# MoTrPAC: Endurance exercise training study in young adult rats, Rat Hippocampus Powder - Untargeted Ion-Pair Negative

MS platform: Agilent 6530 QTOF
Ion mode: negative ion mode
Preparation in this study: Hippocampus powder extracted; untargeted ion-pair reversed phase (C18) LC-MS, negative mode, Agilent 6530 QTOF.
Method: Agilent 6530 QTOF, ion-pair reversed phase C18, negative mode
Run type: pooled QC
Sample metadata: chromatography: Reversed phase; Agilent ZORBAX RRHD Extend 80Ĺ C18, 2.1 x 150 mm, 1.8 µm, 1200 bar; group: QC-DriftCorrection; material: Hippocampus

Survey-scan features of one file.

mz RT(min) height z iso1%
532.986 7.67 7.5e2 - -
422.998 7.67 7.1e2 - -
602.996 7.69 1.2e3 - -
638.126 7.70 1.3e3 - -
527.011 7.70 1.2e3 - -
742.987 7.70 9.0e2 - -
609.013 7.70 8.1e2 - -
704.119 7.70 8.0e2 - -
438.993 7.70 7.6e2 - -
584.991 7.70 7.2e2 - -
480.987 7.70 6.9e2 - -
463.007 7.70 6.7e2 - -
325.014 7.72 1.9e3 - -
607.021 7.72 1.4e3 - -
504.999 7.72 9.9e2 - -
660.109 7.72 9.3e2 - -
496.193 7.72 9.2e2 - -
259.022 7.74 2.2e3 - -
889.039 7.74 1.1e3 - -
629.051 7.74 7.9e2 - -
454.174 7.74 7.5e2 - -
601.006 7.74 6.8e2 - -
445.009 7.74 6.6e2 - -
585.042 7.75 2.1e3 - -
580.989 7.75 9.6e2 - -
489.034 7.75 9.4e2 - -
578.194 7.75 7.3e2 - -
303.032 7.77 9.8e2 - -
1015.022 7.77 8.1e2 - -
852.977 7.77 7.2e2 - -
358.949 7.77 6.8e2 - -
429.020 7.79 1.5e3 - -
541.033 7.79 1.5e3 - -
563.011 7.79 1.2e3 - -
801.064 7.79 1.2e3 - -
823.043 7.79 9.9e2 - -
451.004 7.80 1.8e3 - -
711.032 7.80 1.5e3 - -
268.917 7.82 3.4e3 - -
865.068 7.82 1.3e3 - -
621.001 7.82 1.3e3 - -
338.990 7.82 1.3e3 - -
96.970 7.82 8.6e2 - -
605.041 7.83 2.5e3 - -
775.039 7.83 2.2e3 - -
1057.045 7.83 8.7e2 - -
685.014 7.85 2.5e3 1 25
511.036 7.85 1.3e3 - -
967.018 7.85 1.2e3 - -
797.013 7.85 1.0e3 - -
945.038 7.85 8.0e2 - -
627.021 7.85 7.0e2 - -
791.090 7.85 6.7e2 - -
951.059 7.87 2.5e3 1 41
706.991 7.87 1.7e3 - -
1121.054 7.87 1.7e3 - -
1053.004 7.87 1.5e3 - -
536.991 7.87 1.4e3 - -
1143.037 7.87 1.2e3 - -
1099.072 7.87 1.2e3 - -
612.982 7.87 7.7e2 - -
1036.033 7.87 7.7e2 - -
1189.102 7.87 7.6e2 - -
1137.019 7.87 7.2e2 - -
929.075 7.88 3.5e3 1 41
1185.060 7.88 2.8e3 1 43
420.998 7.88 1.6e3 - -
599.986 7.88 1.4e3 - -
876.993 7.88 1.4e3 - -
449.058 7.88 1.4e3 - -
553.048 7.88 1.4e3 - -
855.010 7.88 1.1e3 - -
745.031 7.88 9.6e2 - -
178.885 7.88 9.3e2 - -
939.984 7.88 8.2e2 - -
898.973 7.88 8.0e2 - -
961.968 7.88 7.6e2 - -
560.200 7.88 7.2e2 - -
1031.031 7.90 3.0e3 1 41
1163.077 7.90 2.9e3 1 56
691.029 7.90 2.3e3 - -
422.955 7.90 2.3e3 - -
1009.048 7.90 2.2e3 - -
1113.039 7.90 1.6e3 - -
946.005 7.90 1.4e3 - -
1100.045 7.90 1.4e3 - -
1094.026 7.90 1.3e3 - -
423.967 7.90 9.9e2 - -
1037.039 7.90 9.2e2 - -
1091.055 7.90 9.1e2 - -
958.996 7.90 9.0e2 - -
345.011 7.90 8.4e2 - -
1179.041 7.90 7.6e2 - -
937.016 7.90 6.8e2 - -
1150.987 7.90 6.6e2 - -
408.007 7.92 1.7e3 - -
767.022 7.92 1.5e3 1 36
789.004 7.92 1.4e3 - -
713.009 7.92 8.2e2 - -
1129.009 7.92 7.5e2 1 94
503.002 7.93 9.8e2 - -
1010.057 7.97 1.3e3 - -
1087.018 7.98 1.5e3 - -
1065.044 8.00 2.1e3 - -
832.998 8.00 2.0e3 - -
734.034 8.00 8.3e2 - -
763.063 8.05 1.8e3 1 40
1073.659 8.05 1.7e3 - -
461.977 8.05 1.4e3 - -
770.027 8.05 1.4e3 - -
1099.152 8.05 1.3e3 - -
1082.138 8.05 1.3e3 - -
845.065 8.05 1.2e3 - -
839.038 8.05 9.7e2 - -
895.107 8.05 9.0e2 - -
1104.119 8.05 9.0e2 - -
623.082 8.05 7.5e2 - -
817.058 8.07 3.4e3 1 36
769.073 8.07 2.8e3 - -
1126.117 8.07 2.1e3 1 49
1139.102 8.07 2.1e3 - -
1148.103 8.07 1.8e3 - -
363.053 8.07 1.6e3 - -
867.046 8.07 1.5e3 - -
447.029 8.07 1.4e3 - -
1102.643 8.07 1.2e3 - -
1196.080 8.07 1.1e3 - -
916.275 8.07 8.7e2 - -
542.024 8.07 8.4e2 - -
852.037 8.07 7.6e2 - -
848.039 8.08 2.2e3 1 24
826.051 8.08 1.6e3 - -
902.037 8.08 8.0e2 - -
952.026 8.08 7.4e2 - -
59.015 8.08 7.3e2 - -
1093.111 8.08 7.1e2 - -
766.018 8.08 6.7e2 - -
1002.024 8.08 6.6e2 - -
833.061 8.10 2.3e3 1 35
1154.109 8.10 1.2e3 1 83
982.016 8.10 8.9e2 - -
939.068 8.10 7.0e2 - -
791.051 8.12 9.9e2 - -
721.056 8.15 1.1e3 - -
699.074 8.18 9.2e2 - -
958.322 8.33 1.0e3 - -
513.254 8.35 8.6e2 - -
1051.946 8.37 1.3e3 - -
658.262 8.37 9.7e2 1 55
984.994 8.37 6.7e2 - -
61.989 8.38 2.2e3 - -
505.002 8.42 7.4e2 - -
983.994 8.45 2.9e3 - -
130.945 8.45 1.3e3 - -
1071.153 8.48 1.7e3 - -
1087.155 8.48 1.2e3 - -
1059.158 8.50 2.9e3 2 69
899.625 8.50 2.4e3 - -
793.046 8.50 1.8e3 - -
707.137 8.50 1.6e3 - -
797.103 8.50 1.6e3 - -
1077.180 8.50 1.5e3 - -
63.615 8.50 1.5e3 - -
429.062 8.50 1.3e3 - -
53.002 8.50 1.2e3 - -
64.584 8.50 1.2e3 - -
1140.101 8.50 1.1e3 - -
718.106 8.50 1.1e3 - -
54.575 8.50 8.9e2 - -
926.334 8.50 8.0e2 - -
1070.651 8.52 2.6e3 - -
80.506 8.52 2.5e3 - -
89.744 8.52 2.0e3 - -
61.855 8.52 1.7e3 - -
107.527 8.52 1.5e3 - -
60.747 8.52 1.4e3 - -
1013.164 8.52 1.3e3 - -
710.120 8.52 1.1e3 - -
64.259 8.52 1.0e3 - -
319.038 8.52 1.0e3 - -
80.742 8.52 9.6e2 - -
59.880 8.53 3.1e3 - -
60.010 8.53 3.1e3 - -
60.037 8.53 3.0e3 - -
60.116 8.53 2.9e3 - -
59.854 8.53 2.7e3 - -
61.167 8.53 2.7e3 - -
59.802 8.53 2.7e3 - -
79.268 8.53 2.3e3 - -
61.617 8.53 2.2e3 - -
61.776 8.53 2.1e3 - -
79.328 8.53 2.0e3 - -
79.209 8.53 2.0e3 - -
80.624 8.53 2.0e3 - -
62.280 8.53 1.9e3 - -
89.651 8.53 1.8e3 - -
61.009 8.53 1.8e3 - -
89.836 8.53 1.7e3 - -
100.676 8.53 1.7e3 - -
100.808 8.53 1.6e3 - -
